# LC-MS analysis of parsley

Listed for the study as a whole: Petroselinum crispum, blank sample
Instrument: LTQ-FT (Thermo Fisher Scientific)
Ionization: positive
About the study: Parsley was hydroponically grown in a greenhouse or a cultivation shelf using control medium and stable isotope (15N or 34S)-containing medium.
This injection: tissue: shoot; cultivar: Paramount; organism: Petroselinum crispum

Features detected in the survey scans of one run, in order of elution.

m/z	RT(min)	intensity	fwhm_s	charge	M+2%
691.1393	55.24	5.5e4	29	-	-
502.6508	55.24	3.9e4	25	-	-
597.1008	55.27	7.1e4	33	1	-
789.1884	55.27	5.9e4	23	1	-
560.1335	55.27	5.8e4	27	1	-
1117.2194	55.27	4.7e4	25	-	-
581.1272	55.27	4.6e4	31	1	-
614.3389	55.31	6.2e4	27	-	-
552.9048	55.31	5.4e4	21	-	-
831.2356	55.31	4.7e4	17	1	24
954.2401	55.31	4.3e4	25	1	-
502.6424	55.31	3.6e4	17	-	-
561.1601	55.40	4.9e4	8	-	-
1141.3428	55.40	4.1e4	15	1	28
614.3776	55.40	3.9e4	19	-	-
490.1709	55.47	5.1e4	19	1	-
665.2750	55.53	1.2e5	25	1	-
679.2541	55.56	6.6e4	17	1	11
614.3703	55.56	3.7e4	8	-	-
552.9378	55.56	3.5e4	14	-	-
821.2500	55.63	1.2e5	17	1	9
1203.3764	55.63	4.1e4	13	1	22
528.3015	55.66	5.3e4	13	1	-
634.2672	55.69	5.8e4	13	-	-
1105.2845	55.78	6.2e4	18	1	29
831.2349	55.78	5.3e4	15	1	-
1251.4471	55.78	4.1e4	7	1	-
712.1331	55.81	3.6e4	24	-	-
952.2388	55.85	1.2e5	17	2	-
614.3610	55.85	9.4e4	20	-	-
636.1604	55.85	8.6e4	8	2	-
552.9278	55.85	8.2e4	18	-	-
455.1425	55.85	5.0e4	24	-	-
789.8855	55.85	4.6e4	15	-	-
711.1257	55.85	3.5e4	17	-	-
671.1067	55.88	1.0e5	22	1	-
639.1695	55.88	1.0e5	22	1	-
395.0970	55.88	9.3e4	6	-	-
494.1658	55.88	8.0e4	11	-	-
614.3378	55.88	8.0e4	11	-	-
691.1266	55.88	7.4e4	11	-	-
944.2513	55.88	5.4e4	15	1	-
1260.3279	55.88	5.4e4	13	2	-
502.6426	55.88	5.1e4	7	-	-
1287.2866	55.88	4.6e4	21	1	-
636.1612	55.91	6.2e4	11	2	-
1255.3533	55.91	4.3e4	15	1	-
953.7421	55.91	4.3e4	7	-	-
670.0993	55.91	3.7e4	19	-	-
789.8707	55.94	8.9e4	17	-	-
502.6488	55.94	7.5e4	13	-	-
1105.8020	55.94	5.9e4	11	-	-
394.9412	55.94	5.5e4	13	-	-
645.1492	55.94	4.9e4	17	2	-
723.2150	55.94	4.2e4	13	-	-
368.6119	55.94	4.1e4	13	-	-
271.0797	55.94	3.5e4	22	-	-
552.9202	55.97	1.3e5	28	-	-
471.1402	55.97	1.0e5	20	1	-
502.6562	55.97	8.6e4	24	-	-
905.2300	55.97	6.5e4	17	1	-
394.9492	55.97	5.9e4	24	-	-
1089.3251	55.97	5.5e4	15	1	-
1271.3251	55.97	4.6e4	19	-	-
761.2304	55.97	4.5e4	15	-	-
887.2620	55.97	4.0e4	19	1	-
425.3257	55.97	3.8e4	31	-	-
460.7696	55.97	3.8e4	17	-	-
741.2250	55.97	3.4e4	19	-	-
944.7531	55.97	3.4e4	19	-	-
271.0814	56.00	1.0e5	22	1	-
396.1003	56.00	8.6e4	7	-	-
414.1111	56.00	7.7e4	7	-	-
923.2172	56.00	6.3e4	13	2	-
615.1255	56.00	6.2e4	9	2	-
502.6347	56.00	6.1e4	9	-	-
614.3603	56.03	1.2e5	17	-	-
494.1661	56.03	9.0e4	11	1	-
663.2484	56.03	5.6e4	22	-	-
502.6506	56.06	1.1e5	18	-	-
394.9431	56.06	7.2e4	24	-	-
425.3217	56.06	6.4e4	22	-	-
1231.3096	56.06	4.6e4	13	2	-
453.1205	56.06	4.0e4	24	-	-
291.0863	56.06	3.6e4	38	-	-
1123.8349	56.06	3.4e4	24	-	-
502.6669	56.09	9.0e4	7	-	-
425.3333	56.09	5.0e4	11	-	-
1299.3631	56.09	4.8e4	11	1	-
1463.4126	56.09	4.8e4	11	1	-
617.1535	56.09	4.4e4	24	-	-
1202.2861	56.09	4.0e4	7	-	-
1029.2891	56.09	3.8e4	11	-	-
649.2134	56.12	1.1e5	13	1	-
894.1938	56.12	7.2e4	6	2	-
1173.7655	56.12	5.4e4	7	-	-
480.4908	56.12	5.4e4	22	-	-
581.1255	56.12	5.2e4	9	-	-
1129.4094	56.12	4.6e4	49	-	-
605.2043	56.12	4.3e4	13	-	-
